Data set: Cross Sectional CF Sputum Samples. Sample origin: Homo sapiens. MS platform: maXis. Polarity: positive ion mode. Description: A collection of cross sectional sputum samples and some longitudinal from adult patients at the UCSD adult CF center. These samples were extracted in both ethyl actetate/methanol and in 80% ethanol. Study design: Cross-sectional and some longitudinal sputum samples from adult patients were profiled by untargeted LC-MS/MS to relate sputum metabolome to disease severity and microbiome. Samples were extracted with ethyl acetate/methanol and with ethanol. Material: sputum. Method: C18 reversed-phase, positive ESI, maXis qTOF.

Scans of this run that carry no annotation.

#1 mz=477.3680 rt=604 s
111.098 41
134.989 100
137.004 47
162.038 37
184.876 54
199.951 37
250.876 39
265.077 38
343.128 37
443.299 38

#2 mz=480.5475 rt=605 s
98.965 6
148.969 7
184.878 16
216.056 6
242.282 7
242.843 6
256.275 8
441.282 9
473.026 7
480.549 100

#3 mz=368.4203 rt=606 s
52.034 9
103.990 9
127.953 11
151.991 9
162.987 10
174.102 8
211.122 8
213.106 8
296.329 9
368.419 100

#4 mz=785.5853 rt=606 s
89.045 6
124.989 5
146.971 9
184.062 100
185.065 13
448.025 7
527.312 5
599.495 8
603.526 7
785.583 7

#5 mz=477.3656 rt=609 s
156.127 62
189.135 68
219.135 68
221.910 65
223.102 90
245.969 66
337.097 74
350.145 71
396.879 72
475.417 100

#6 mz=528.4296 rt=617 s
169.110 24
170.992 21
190.008 20
212.080 22
253.920 24
281.214 20
327.189 22
417.367 19
526.618 23
528.425 100

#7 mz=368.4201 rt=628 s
109.060 8
148.071 8
172.156 14
176.054 13
183.058 10
184.883 9
189.101 8
271.168 7
273.126 8
368.422 100

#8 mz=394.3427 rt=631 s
49.962 10
61.066 10
90.957 11
134.083 28
141.088 14
168.025 12
199.908 14
216.111 10
322.243 15
394.345 100

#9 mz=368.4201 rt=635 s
87.956 9
88.954 8
128.137 9
173.078 9
190.038 10
199.159 12
200.159 10
296.286 9
340.959 9
368.419 100

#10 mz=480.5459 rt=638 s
130.993 13
162.039 20
182.960 13
197.107 20
226.240 15
255.275 15
255.917 13
272.173 13
311.158 13
480.547 100

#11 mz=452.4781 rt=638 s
80.928 15
134.005 14
140.890 16
148.922 13
200.190 16
226.939 12
228.225 24
254.123 16
257.264 14
452.480 100

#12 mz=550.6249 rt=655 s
80.932 14
199.985 13
226.943 13
264.258 21
282.272 14
284.293 17
296.259 15
327.804 14
350.027 13
550.623 100

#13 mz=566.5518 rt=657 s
158.951 21
252.260 19
264.260 100
265.262 18
281.293 39
282.272 41
284.276 22
299.298 18
310.303 49
328.335 30

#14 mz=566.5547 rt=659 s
226.942 27
236.229 21
264.262 100
265.264 35
282.270 61
299.299 37
310.303 26
327.332 30
530.522 27
548.539 43

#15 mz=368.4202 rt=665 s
86.042 13
160.016 9
176.044 10
184.878 11
195.954 11
201.193 13
213.100 9
228.146 9
351.211 11
368.421 100

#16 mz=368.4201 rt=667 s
82.926 12
145.081 12
175.027 11
176.054 12
198.988 11
211.114 12
270.144 12
323.135 14
324.316 19
368.419 100

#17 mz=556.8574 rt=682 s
80.928 41
162.037 46
216.912 94
226.944 100
255.275 44
270.147 45
283.308 65
352.885 44
367.973 50
448.243 47

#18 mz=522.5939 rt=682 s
80.924 5
85.078 7
134.989 5
216.916 6
217.071 6
268.292 16
315.186 5
381.324 6
520.573 7
522.591 100

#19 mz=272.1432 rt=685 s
135.952 14
148.071 25
166.080 13
173.066 15
173.082 14
197.057 16
198.094 14
229.137 13
230.131 100
231.100 13

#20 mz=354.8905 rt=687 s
89.016 46
90.959 100
133.072 37
160.021 37
162.982 37
165.016 37
215.046 39
216.915 40
273.148 35
324.316 37

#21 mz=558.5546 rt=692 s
90.959 31
127.071 30
132.072 29
162.034 77
218.914 34
233.016 30
238.924 33
313.308 31
496.661 29
558.558 100

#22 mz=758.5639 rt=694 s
155.165 14
176.056 29
184.061 100
191.018 14
227.948 22
247.969 15
331.103 14
352.891 19
573.483 27
756.544 30

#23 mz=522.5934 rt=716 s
103.987 7
148.007 7
158.949 7
191.004 8
191.023 7
267.155 8
271.308 7
318.196 8
520.581 11
522.592 100

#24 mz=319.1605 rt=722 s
82.924 17
123.066 14
155.073 19
210.049 16
212.092 16
213.101 52
236.101 29
262.098 14
302.129 14
319.160 100

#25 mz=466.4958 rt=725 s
83.065 12
96.903 12
180.084 12
185.963 13
209.033 12
242.241 16
256.256 13
328.121 13
457.942 12
466.495 100

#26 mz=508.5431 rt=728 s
162.092 5
176.054 9
191.015 5
206.883 7
256.261 6
340.353 5
481.271 5
505.348 6
506.568 5
508.540 100

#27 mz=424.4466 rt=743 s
90.958 21
97.083 11
102.075 13
147.001 10
200.191 28
229.231 10
270.274 13
379.188 10
383.801 11
424.447 100

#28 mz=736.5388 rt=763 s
125.008 15
178.830 13
184.062 100
216.909 15
270.295 11
314.023 13
390.796 11
400.815 11
608.401 13
734.567 15

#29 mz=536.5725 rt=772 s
90.959 14
95.070 14
181.075 16
236.115 15
264.261 42
281.288 27
282.275 49
283.274 30
314.978 15
536.574 100

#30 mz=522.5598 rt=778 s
88.064 6
90.957 12
216.908 9
270.275 7
270.305 9
289.086 6
337.104 6
371.030 7
520.584 9
522.561 100

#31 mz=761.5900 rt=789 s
184.061 100
216.912 12
226.944 8
339.287 9
352.891 8
420.878 10
699.486 10
758.569 19
759.578 11
761.583 14

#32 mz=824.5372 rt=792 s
146.964 23
158.952 23
184.060 34
218.909 35
226.940 47
420.873 18
573.493 31
697.484 31
756.551 100
757.550 39

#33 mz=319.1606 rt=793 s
187.101 11
213.102 54
216.141 13
237.103 15
238.099 11
238.132 17
259.088 12
278.135 14
294.151 11
319.162 100

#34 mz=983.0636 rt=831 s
113.005 13
125.019 13
337.101 14
371.244 12
743.699 13
829.688 14
842.645 12
862.548 15
922.015 100
923.018 29
